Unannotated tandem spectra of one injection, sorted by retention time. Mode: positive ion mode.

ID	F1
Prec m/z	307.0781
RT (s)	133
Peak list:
[97.032, 10]
[98.034, 4]
[110.034, 5]
[135.032, 15]
[136.062, 72]
[137.045, 4]
[137.063, 6]
[152.033, 7]
[152.056, 100]
[153.036, 4]
[158.142, 4]
[159.115, 4]
[167.029, 4]
[169.168, 5]
[171.016, 6]
[177.105, 4]
[183.121, 4]
[185.069, 5]
[204.046, 6]
[243.104, 5]
[256.985, 5]
[264.081, 4]

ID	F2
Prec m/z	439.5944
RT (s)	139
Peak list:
[110.074, 6]
[112.051, 100]
[128.072, 5]
[136.061, 54]
[138.066, 5]
[151.074, 5]
[162.059, 5]
[180.104, 6]
[182.079, 5]
[188.074, 5]
[189.037, 5]
[190.028, 6]
[192.095, 5]
[208.062, 9]
[222.118, 6]
[226.077, 6]
[248.096, 5]
[250.088, 7]
[288.036, 5]
[291.263, 5]
[327.049, 5]
[348.069, 16]

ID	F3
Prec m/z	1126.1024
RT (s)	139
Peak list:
[117.054, 3]
[146.060, 4]
[188.070, 81]
[189.070, 11]
[190.072, 3]
[205.097, 100]
[206.098, 17]
[227.083, 4]
[229.094, 3]
[270.108, 4]
[892.444, 3]
[922.020, 15]

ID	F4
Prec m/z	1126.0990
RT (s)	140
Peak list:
[146.059, 6]
[188.072, 57]
[189.070, 6]
[205.096, 100]
[206.098, 13]
[207.108, 2]
[795.020, 2]
[804.168, 2]
[875.670, 3]
[921.186, 2]
[922.008, 16]

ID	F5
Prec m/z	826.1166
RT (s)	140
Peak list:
[136.060, 3]
[146.063, 3]
[188.070, 68]
[189.070, 9]
[205.097, 34]
[206.103, 3]
[209.134, 3]
[268.103, 3]
[352.042, 5]
[353.042, 3]
[368.040, 2]
[621.905, 3]
[621.951, 5]
[622.029, 100]
[623.036, 12]
[749.065, 2]

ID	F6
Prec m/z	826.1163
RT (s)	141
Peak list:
[188.069, 50]
[189.076, 10]
[205.096, 26]
[206.095, 4]
[227.077, 2]
[243.052, 2]
[477.079, 2]
[621.942, 2]
[622.028, 100]
[623.044, 9]

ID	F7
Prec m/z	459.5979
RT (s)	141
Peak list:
[97.030, 11]
[112.052, 77]
[136.061, 100]
[146.064, 6]
[152.055, 74]
[153.062, 8]
[180.093, 10]
[181.048, 10]
[183.062, 7]
[188.072, 17]
[206.040, 6]
[233.076, 6]
[248.070, 6]
[250.085, 7]
[286.991, 6]
[314.141, 7]
[330.058, 6]
[348.066, 45]
[349.067, 9]
[370.123, 6]
[427.247, 7]
[444.088, 7]

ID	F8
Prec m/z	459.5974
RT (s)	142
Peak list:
[97.030, 17]
[110.071, 6]
[112.051, 100]
[113.054, 5]
[136.061, 99]
[137.062, 5]
[152.056, 82]
[176.994, 4]
[180.086, 9]
[188.070, 5]
[193.051, 8]
[226.080, 3]
[232.085, 4]
[244.089, 4]
[248.081, 4]
[252.907, 3]
[267.128, 4]
[330.061, 16]
[348.070, 35]
[349.067, 5]
[428.048, 4]
[444.068, 5]

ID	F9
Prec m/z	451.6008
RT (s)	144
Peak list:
[97.029, 16]
[102.057, 4]
[104.034, 4]
[112.051, 53]
[129.100, 5]
[136.063, 100]
[137.064, 10]
[138.062, 3]
[152.053, 9]
[176.995, 5]
[188.069, 4]
[202.082, 4]
[205.097, 3]
[212.038, 4]
[232.080, 5]
[250.058, 5]
[312.053, 5]
[330.037, 4]
[330.060, 12]
[346.041, 4]
[348.067, 19]
[443.046, 4]

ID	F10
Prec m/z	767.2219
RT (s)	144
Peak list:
[112.056, 3]
[132.100, 3]
[152.057, 3]
[201.127, 3]
[204.101, 3]
[208.078, 3]
[252.073, 50]
[253.074, 7]
[280.146, 3]
[331.062, 3]
[374.972, 3]
[384.050, 3]
[384.115, 100]
[385.118, 27]
[386.123, 4]

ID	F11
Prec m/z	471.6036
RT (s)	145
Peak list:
[97.027, 12]
[98.985, 7]
[102.088, 2]
[119.044, 3]
[136.063, 100]
[137.065, 13]
[152.057, 68]
[153.057, 5]
[184.069, 3]
[188.063, 4]
[213.011, 4]
[215.140, 4]
[232.076, 4]
[246.004, 3]
[268.094, 8]
[330.055, 10]
[344.217, 2]
[346.251, 3]
[348.063, 12]
[393.902, 4]
[412.946, 3]
[429.043, 3]

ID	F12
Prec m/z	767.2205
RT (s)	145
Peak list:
[252.033, 3]
[252.072, 48]
[253.072, 6]
[384.113, 100]
[385.117, 16]
[386.112, 3]
[622.024, 2]

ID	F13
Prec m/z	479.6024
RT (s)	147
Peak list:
[129.099, 4]
[136.062, 38]
[152.056, 100]
[153.035, 7]
[153.059, 15]
[155.079, 5]
[165.055, 8]
[174.077, 5]
[190.069, 4]
[193.052, 4]
[198.124, 6]
[204.147, 4]
[213.056, 5]
[232.083, 11]
[248.088, 4]
[309.035, 8]
[326.043, 4]
[348.061, 15]
[371.687, 4]
[397.191, 4]
[477.149, 4]
[477.219, 7]

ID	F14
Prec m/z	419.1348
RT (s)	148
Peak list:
[85.088, 13]
[97.024, 7]
[112.088, 15]
[125.069, 7]
[127.034, 39]
[136.062, 100]
[152.062, 11]
[153.040, 8]
[162.056, 24]
[176.012, 7]
[176.994, 9]
[177.022, 8]
[185.094, 14]
[190.049, 56]
[194.100, 10]
[208.086, 7]
[286.060, 11]
[289.060, 10]
[312.040, 7]
[316.075, 18]
[317.079, 8]
[330.049, 9]

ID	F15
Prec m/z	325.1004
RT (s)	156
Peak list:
[94.066, 8]
[122.060, 17]
[123.063, 6]
[124.078, 7]
[134.059, 30]
[136.077, 21]
[148.041, 13]
[149.070, 24]
[150.055, 100]
[151.064, 9]
[151.084, 16]
[152.068, 16]
[161.073, 5]
[174.065, 6]
[175.083, 9]
[177.063, 10]
[178.067, 6]
[179.080, 14]
[207.075, 6]
[217.061, 10]
[232.078, 6]
[233.055, 12]

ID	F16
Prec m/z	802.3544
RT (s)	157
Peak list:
[213.084, 25]
[235.095, 18]
[242.149, 28]
[243.106, 29]
[326.168, 57]
[327.131, 22]
[327.174, 15]
[344.154, 22]
[349.132, 15]
[442.163, 18]
[443.143, 13]
[454.226, 84]
[455.231, 20]
[459.178, 29]
[460.170, 16]
[477.194, 33]
[478.195, 21]
[568.271, 22]
[669.318, 23]
[785.337, 19]
[786.324, 15]
[802.352, 100]

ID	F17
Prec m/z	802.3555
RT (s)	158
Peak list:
[86.097, 27]
[185.092, 17]
[213.086, 62]
[235.092, 14]
[243.113, 17]
[326.168, 82]
[327.137, 17]
[331.122, 15]
[343.198, 28]
[349.136, 19]
[442.151, 18]
[454.224, 90]
[455.233, 23]
[459.185, 23]
[477.192, 68]
[478.201, 14]
[551.242, 19]
[568.276, 25]
[669.317, 39]
[785.317, 21]
[786.333, 19]
[802.361, 100]

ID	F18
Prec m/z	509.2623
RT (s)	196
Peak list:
[129.100, 47]
[185.055, 72]
[185.165, 13]
[186.059, 20]
[203.067, 41]
[217.081, 20]
[226.118, 72]
[226.154, 59]
[227.153, 14]
[231.064, 16]
[234.106, 16]
[244.125, 23]
[277.117, 24]
[313.147, 14]
[314.132, 15]
[331.161, 100]
[332.162, 25]
[373.227, 23]
[376.181, 20]
[433.200, 15]
[459.252, 22]
[502.265, 15]

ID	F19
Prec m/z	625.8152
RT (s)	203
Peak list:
[86.098, 4]
[115.087, 3]
[129.105, 5]
[130.107, 6]
[133.059, 4]
[148.057, 7]
[183.118, 4]
[227.099, 5]
[240.130, 10]
[241.082, 5]
[246.917, 4]
[277.121, 6]
[278.118, 4]
[332.105, 6]
[512.268, 4]
[541.009, 4]
[555.332, 4]
[560.278, 4]
[589.336, 4]
[622.032, 86]
[623.028, 100]
[624.051, 16]

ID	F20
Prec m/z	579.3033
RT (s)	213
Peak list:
[129.102, 31]
[136.071, 15]
[145.063, 11]
[148.058, 13]
[173.053, 20]
[187.108, 37]
[201.122, 10]
[215.101, 68]
[226.119, 10]
[226.153, 82]
[227.100, 14]
[244.132, 29]
[272.120, 43]
[325.213, 35]
[375.216, 12]
[387.151, 74]
[388.171, 12]
[458.228, 14]
[472.274, 100]
[473.288, 30]
[486.211, 25]
[525.335, 16]

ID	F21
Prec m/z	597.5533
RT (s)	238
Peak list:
[102.058, 19]
[120.083, 14]
[129.106, 18]
[130.053, 8]
[155.080, 8]
[177.105, 9]
[181.097, 8]
[189.086, 7]
[195.115, 10]
[199.111, 14]
[216.097, 9]
[221.126, 100]
[222.126, 8]
[226.120, 10]
[230.104, 7]
[249.121, 12]
[328.167, 8]
[330.179, 7]
[331.159, 24]
[337.185, 6]
[346.180, 9]
[377.185, 7]

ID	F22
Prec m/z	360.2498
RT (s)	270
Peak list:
[91.053, 6]
[95.091, 6]
[111.040, 6]
[119.084, 6]
[121.034, 6]
[130.070, 6]
[133.100, 10]
[135.004, 9]
[147.082, 8]
[149.118, 8]
[152.142, 8]
[157.100, 6]
[174.093, 6]
[176.105, 7]
[176.140, 16]
[177.118, 7]
[178.158, 14]
[179.107, 5]
[190.120, 15]
[216.170, 6]
[218.156, 10]
[360.251, 100]

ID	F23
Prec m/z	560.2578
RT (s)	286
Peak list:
[119.052, 4]
[175.148, 4]
[193.120, 4]
[227.140, 5]
[228.129, 5]
[251.183, 4]
[270.031, 4]
[319.238, 5]
[337.255, 5]
[346.240, 4]
[397.271, 4]
[415.267, 5]
[462.259, 4]
[463.260, 6]
[504.251, 6]
[506.218, 4]
[507.252, 4]
[520.254, 5]
[524.245, 4]
[554.252, 6]
[555.239, 5]
[560.258, 100]

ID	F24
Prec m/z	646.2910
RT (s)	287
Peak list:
[95.084, 5]
[166.081, 6]
[187.106, 6]
[193.097, 5]
[241.159, 5]
[325.218, 6]
[462.261, 18]
[463.267, 5]
[498.102, 5]
[503.290, 5]
[554.145, 7]
[554.240, 100]
[555.249, 27]
[556.257, 8]
[562.184, 5]
[572.264, 12]
[583.226, 8]

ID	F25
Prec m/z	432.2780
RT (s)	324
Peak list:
[63.958, 100]
[98.065, 78]
[125.052, 79]
[161.131, 69]
[260.100, 72]
[302.166, 75]
[405.136, 88]

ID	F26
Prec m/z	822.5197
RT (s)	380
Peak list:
[109.103, 3]
[115.074, 3]
[120.061, 3]
[146.984, 18]
[184.073, 21]
[195.069, 4]
[230.153, 3]
[269.144, 3]
[337.267, 9]
[359.263, 9]
[386.270, 4]
[433.258, 3]
[483.108, 4]
[483.248, 49]
[484.250, 13]
[507.251, 8]
[542.320, 100]
[543.324, 26]
[544.336, 7]
[566.319, 4]
[568.306, 3]
[644.126, 3]

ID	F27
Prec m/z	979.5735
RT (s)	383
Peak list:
[104.109, 8]
[141.065, 7]
[184.073, 13]
[287.228, 10]
[330.270, 7]
[337.269, 35]
[338.270, 15]
[361.271, 36]
[362.283, 10]
[460.277, 11]
[478.294, 80]
[479.287, 18]
[480.296, 11]
[483.260, 8]
[484.258, 10]
[500.277, 17]
[502.292, 100]
[503.296, 23]
[504.299, 14]
[520.332, 24]
[542.328, 43]
[543.318, 10]

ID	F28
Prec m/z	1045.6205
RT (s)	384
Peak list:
[104.108, 9]
[184.074, 12]
[502.327, 2]
[520.339, 100]
[521.341, 49]
[522.343, 19]
[523.344, 4]
[542.317, 13]
[543.325, 4]
[544.337, 23]
[545.338, 7]
[566.311, 2]
[568.339, 7]
[569.339, 2]
[1041.679, 7]
[1042.680, 4]

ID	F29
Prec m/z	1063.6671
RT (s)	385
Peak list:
[104.107, 18]
[184.073, 8]
[483.244, 4]
[520.338, 97]
[521.341, 28]
[522.344, 5]
[526.324, 2]
[534.357, 2]
[542.320, 40]
[543.323, 15]
[544.338, 100]
[545.342, 27]
[546.345, 6]
[566.324, 4]
[647.441, 3]
[1061.657, 11]
[1063.673, 45]

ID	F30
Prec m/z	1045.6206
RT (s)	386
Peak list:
[104.108, 25]
[184.071, 13]
[337.269, 4]
[483.248, 5]
[502.316, 7]
[507.246, 5]
[520.338, 100]
[521.336, 44]
[522.307, 4]
[522.343, 14]
[542.319, 32]
[543.327, 11]
[544.336, 47]
[545.251, 3]
[545.344, 18]
[566.319, 17]
[567.330, 5]
[568.327, 9]
[569.344, 9]
[590.318, 12]
[1041.674, 3]
[1042.673, 4]

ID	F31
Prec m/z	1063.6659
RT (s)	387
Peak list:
[104.109, 54]
[105.110, 7]
[159.114, 3]
[184.071, 12]
[218.111, 3]
[483.246, 16]
[502.325, 5]
[520.336, 75]
[521.340, 33]
[522.337, 7]
[526.311, 4]
[534.360, 7]
[542.319, 100]
[543.326, 35]
[544.338, 85]
[545.343, 14]
[566.323, 20]
[567.327, 6]
[568.341, 6]
[590.328, 9]
[1061.659, 24]
[1063.669, 41]

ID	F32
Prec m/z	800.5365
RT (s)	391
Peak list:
[86.098, 5]
[146.981, 23]
[147.984, 3]
[164.991, 4]
[184.071, 6]
[211.132, 2]
[215.126, 3]
[313.267, 9]
[337.273, 4]
[343.171, 2]
[459.248, 32]
[460.251, 17]
[483.232, 4]
[518.322, 100]
[519.325, 25]
[520.317, 3]
[591.345, 3]

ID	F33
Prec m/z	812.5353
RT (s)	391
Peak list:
[86.100, 3]
[104.107, 3]
[136.078, 3]
[146.002, 3]
[146.983, 9]
[184.073, 27]
[185.081, 3]
[203.004, 3]
[241.118, 3]
[313.268, 4]
[315.132, 5]
[344.096, 3]
[415.188, 3]
[425.279, 3]
[459.247, 61]
[460.250, 14]
[518.320, 100]
[519.323, 27]
[520.328, 4]
[670.425, 3]
[750.303, 3]

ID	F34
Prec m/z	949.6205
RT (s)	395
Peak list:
[104.108, 11]
[184.071, 13]
[459.239, 2]
[496.337, 100]
[497.340, 23]
[498.339, 6]
[518.319, 7]
[519.326, 2]

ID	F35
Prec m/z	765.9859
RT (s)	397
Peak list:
[104.108, 21]
[459.247, 7]
[460.246, 3]
[496.338, 5]
[518.317, 100]
[519.322, 27]
[520.321, 4]

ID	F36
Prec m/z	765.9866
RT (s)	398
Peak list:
[104.107, 21]
[184.076, 2]
[459.238, 6]
[496.332, 4]
[497.332, 6]
[510.362, 3]
[518.318, 100]
[519.321, 31]
[520.326, 11]
[762.577, 3]

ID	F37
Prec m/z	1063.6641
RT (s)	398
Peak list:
[86.100, 4]
[104.107, 34]
[115.057, 7]
[184.073, 10]
[459.247, 9]
[496.339, 91]
[497.338, 26]
[498.333, 8]
[509.263, 7]
[518.319, 100]
[519.320, 38]
[520.323, 10]
[522.341, 4]
[544.333, 4]
[546.349, 7]
[560.370, 4]
[568.276, 5]
[568.338, 68]
[569.341, 22]
[570.347, 5]
[1013.641, 4]
[1063.669, 36]

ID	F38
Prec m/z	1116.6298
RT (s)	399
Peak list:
[104.108, 11]
[184.074, 6]
[263.104, 3]
[357.123, 3]
[459.248, 2]
[478.327, 3]
[496.263, 2]
[496.337, 100]
[497.338, 26]
[498.244, 2]
[498.342, 7]
[518.316, 26]
[519.324, 11]
[520.317, 2]
[522.353, 4]
[523.349, 2]
[544.324, 5]
[546.331, 2]

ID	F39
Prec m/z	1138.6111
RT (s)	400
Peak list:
[104.108, 17]
[129.100, 6]
[146.985, 5]
[167.980, 5]
[184.076, 19]
[320.111, 5]
[437.191, 5]
[460.245, 7]
[496.331, 21]
[497.332, 12]
[518.319, 100]
[519.324, 35]
[520.281, 5]
[520.316, 5]
[522.349, 22]
[522.729, 6]
[523.339, 6]
[544.333, 7]
[568.332, 8]
[1047.567, 4]

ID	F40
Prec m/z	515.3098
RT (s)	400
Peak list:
[86.096, 3]
[104.108, 61]
[146.982, 12]
[313.272, 7]
[459.246, 100]
[460.248, 5]

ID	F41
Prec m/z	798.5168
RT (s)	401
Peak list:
[104.094, 5]
[104.111, 34]
[129.105, 5]
[135.004, 5]
[139.087, 7]
[180.037, 5]
[184.068, 9]
[185.063, 5]
[217.108, 6]
[233.170, 5]
[286.995, 6]
[401.231, 6]
[442.967, 6]
[459.246, 50]
[460.257, 12]
[496.350, 7]
[518.321, 100]
[519.323, 44]
[733.148, 5]

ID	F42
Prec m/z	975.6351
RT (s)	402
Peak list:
[104.107, 16]
[120.082, 4]
[136.071, 5]
[178.106, 4]
[184.072, 13]
[187.784, 4]
[496.250, 4]
[496.337, 100]
[497.345, 23]
[518.314, 16]
[521.210, 4]
[544.332, 4]
[592.328, 5]
[804.421, 4]
[891.072, 4]

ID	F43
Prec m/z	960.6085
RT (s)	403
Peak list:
[104.109, 3]
[186.118, 3]
[198.131, 2]
[216.057, 3]
[217.114, 2]
[339.288, 48]
[340.280, 8]
[341.286, 3]
[419.246, 3]
[459.236, 3]
[462.285, 13]
[463.293, 6]
[467.223, 3]
[480.306, 100]
[481.309, 24]
[482.265, 3]
[482.318, 10]
[486.251, 2]
[496.319, 4]
[518.314, 6]
[519.314, 3]
[795.899, 2]

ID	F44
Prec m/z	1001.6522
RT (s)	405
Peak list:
[104.109, 19]
[136.083, 4]
[178.102, 3]
[184.070, 16]
[184.106, 3]
[185.052, 3]
[270.134, 3]
[478.320, 3]
[482.386, 3]
[504.344, 3]
[518.317, 5]
[522.354, 100]
[523.358, 42]
[524.262, 3]
[524.363, 14]
[544.338, 14]

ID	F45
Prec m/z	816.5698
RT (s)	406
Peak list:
[104.108, 30]
[165.088, 2]
[184.074, 11]
[339.288, 2]
[459.242, 3]
[485.260, 43]
[486.265, 6]
[487.268, 3]
[518.317, 2]
[522.350, 3]
[544.336, 100]
[545.337, 22]
[546.342, 6]

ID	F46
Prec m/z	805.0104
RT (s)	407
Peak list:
[95.086, 4]
[104.108, 22]
[120.082, 5]
[177.110, 3]
[184.073, 4]
[391.064, 3]
[485.279, 5]
[522.337, 5]
[544.334, 100]
[545.342, 19]
[546.338, 11]
[547.329, 3]
[656.359, 4]
[674.148, 4]

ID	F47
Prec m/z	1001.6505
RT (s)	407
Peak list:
[104.108, 17]
[184.074, 7]
[255.101, 6]
[480.341, 9]
[485.251, 4]
[522.353, 100]
[523.354, 35]
[524.351, 12]
[544.336, 37]
[545.347, 9]
[546.347, 4]
[612.320, 5]
[666.467, 4]
[996.937, 5]

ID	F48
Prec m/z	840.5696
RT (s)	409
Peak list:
[104.108, 26]
[485.262, 31]
[486.266, 8]
[544.336, 100]
[545.338, 28]
[546.339, 5]

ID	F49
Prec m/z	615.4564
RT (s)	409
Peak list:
[301.212, 15]
[302.214, 5]
[319.222, 100]
[320.225, 23]
[321.230, 2]

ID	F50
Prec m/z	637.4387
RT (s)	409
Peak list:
[113.063, 3]
[155.015, 4]
[155.075, 3]
[175.111, 3]
[184.073, 6]
[189.164, 5]
[197.085, 3]
[209.078, 3]
[210.086, 3]
[269.224, 3]
[323.198, 11]
[324.195, 7]
[341.203, 100]
[342.168, 3]
[342.209, 22]
[343.171, 5]
[343.218, 5]
[344.219, 3]
[357.185, 3]
[361.269, 3]
[502.255, 3]
[520.264, 4]

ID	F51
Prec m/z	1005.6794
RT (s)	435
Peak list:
[104.109, 8]
[184.072, 10]
[284.118, 3]
[313.273, 2]
[482.316, 4]
[487.279, 4]
[524.369, 100]
[525.304, 5]
[525.374, 17]
[526.373, 3]
[546.350, 25]
[547.354, 9]
[664.420, 2]

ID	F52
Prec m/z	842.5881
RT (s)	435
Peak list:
[86.100, 3]
[104.108, 25]
[184.074, 3]
[487.278, 22]
[488.290, 3]
[524.374, 4]
[546.352, 100]
[547.356, 25]
[548.357, 4]

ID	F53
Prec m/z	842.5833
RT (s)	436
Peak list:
[104.109, 32]
[129.107, 2]
[153.046, 3]
[205.047, 3]
[253.181, 2]
[487.280, 35]
[488.284, 5]
[502.256, 4]
[508.344, 3]
[525.373, 4]
[546.350, 100]
[547.360, 25]

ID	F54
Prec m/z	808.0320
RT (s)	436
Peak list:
[104.111, 14]
[184.067, 13]
[204.026, 5]
[279.190, 5]
[487.273, 14]
[524.360, 7]
[546.294, 5]
[546.352, 100]
[547.361, 15]
[548.352, 8]
[750.485, 6]
[804.645, 5]

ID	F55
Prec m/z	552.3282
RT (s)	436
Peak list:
[104.108, 25]
[105.112, 4]
[106.048, 6]
[155.009, 5]
[184.073, 100]
[256.016, 4]
[282.000, 16]
[300.022, 9]
[302.935, 4]
[303.000, 4]
[363.296, 6]
[365.303, 7]
[461.197, 6]
[490.277, 8]
[506.367, 5]
[507.359, 5]
[524.314, 4]
[524.367, 12]
[525.363, 4]
[526.262, 4]
[526.363, 4]
[550.374, 4]

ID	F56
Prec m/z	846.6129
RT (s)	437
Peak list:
[104.108, 42]
[179.099, 5]
[198.969, 5]
[207.990, 5]
[253.148, 5]
[431.996, 4]
[445.229, 5]
[458.233, 5]
[487.281, 41]
[488.298, 6]
[546.350, 100]
[547.357, 38]
[548.362, 10]
[557.291, 5]

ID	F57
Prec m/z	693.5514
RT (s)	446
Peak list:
[153.045, 3]
[176.102, 3]
[179.105, 4]
[197.083, 3]
[245.026, 3]
[335.263, 3]
[345.239, 2]
[346.271, 47]
[347.218, 4]
[347.273, 13]
[348.280, 6]
[359.035, 2]
[369.152, 3]
[370.269, 100]
[371.217, 3]
[371.273, 18]
[371.679, 3]
[372.240, 2]
[372.280, 3]
[464.059, 3]
[559.483, 2]
[572.242, 2]

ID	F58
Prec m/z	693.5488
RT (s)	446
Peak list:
[135.001, 5]
[169.115, 4]
[179.064, 4]
[184.890, 4]
[195.137, 3]
[214.115, 4]
[237.107, 6]
[247.035, 4]
[346.269, 45]
[347.276, 9]
[367.222, 4]
[370.267, 100]
[371.272, 21]
[372.896, 4]
[397.176, 3]
[436.227, 4]
[437.212, 5]
[506.367, 3]
[555.269, 4]

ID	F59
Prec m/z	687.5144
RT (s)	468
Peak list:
[128.079, 2]
[177.083, 3]
[229.126, 2]
[287.153, 2]
[330.990, 3]
[333.195, 4]
[333.240, 100]
[334.209, 3]
[334.243, 17]
[335.241, 6]
[336.274, 3]
[348.996, 4]
[375.251, 3]
[376.312, 4]
[377.264, 59]
[378.271, 22]
[379.273, 6]
[381.220, 3]
[382.186, 2]
[423.238, 2]
[425.219, 2]
[531.274, 2]

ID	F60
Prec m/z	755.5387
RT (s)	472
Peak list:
[107.089, 4]
[111.044, 4]
[147.999, 5]
[184.074, 58]
[191.128, 5]
[237.107, 5]
[245.220, 5]
[254.003, 5]
[309.161, 5]
[325.112, 4]
[330.833, 4]
[333.262, 4]
[350.120, 4]
[377.262, 31]
[378.267, 15]
[379.260, 5]
[401.263, 100]
[402.272, 26]
[403.266, 15]
[452.177, 5]
[573.497, 4]
[752.525, 4]

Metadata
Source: Mus musculus
Mass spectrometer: maXis 4G
Run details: material: jejunum; extract: methanol-water (7:3); treatment: vehicle
Study: Bile acids gavage experiment
Tags: bile acids, mice
